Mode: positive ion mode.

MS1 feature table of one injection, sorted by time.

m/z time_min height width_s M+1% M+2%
102.513 13.20 1.5e1 6 - -
245.879 13.20 1.4e1 9 - -
313.908 13.20 1.2e1 10 - -
556.448 13.20 8.1e0 7 - -
109.514 13.20 7.3e0 8 - -
172.993 13.20 5.1e0 17 - -
790.603 13.21 5.6e0 14 - -
144.983 13.23 2.0e1 9 - -
658.516 13.23 1.7e1 6 - -
702.540 13.23 1.6e1 11 - -
293.885 13.23 1.4e1 9 - -
153.130 13.23 7.3e0 10 - -
163.966 13.23 6.1e0 6 - -
614.486 13.25 1.7e1 5 - -
114.019 13.25 1.6e1 5 - -
103.961 13.25 1.5e1 13 - -
529.419 13.25 9.9e0 8 - -
571.464 13.25 9.1e0 5 - -
101.133 13.25 7.1e0 6 - -
401.292 13.25 5.1e0 8 - -
258.920 13.25 5.1e0 9 - -
154.966 13.26 1.7e1 9 - -
137.968 13.26 1.7e1 11 - -
135.974 13.26 9.1e0 7 - -
553.449 13.26 6.1e0 7 - -
600.467 13.26 6.1e0 11 - -
499.407 13.26 3.1e0 7 - -
156.992 13.28 1.4e1 19 - -
201.985 13.28 7.1e0 7 - -
100.431 13.28 6.7e0 6 - -
128.027 13.28 5.8e0 9 - -
244.889 13.30 1.1e1 13 - -
106.905 13.30 7.1e0 12 - -
187.928 13.31 2.2e1 9 - -
482.405 13.31 1.6e1 8 - -
158.962 13.31 1.3e1 7 - -
272.886 13.31 6.1e0 6 - -
284.917 13.31 5.1e0 5 - -
484.390 13.33 2.1e1 21 - -
113.967 13.33 1.5e1 12 - -
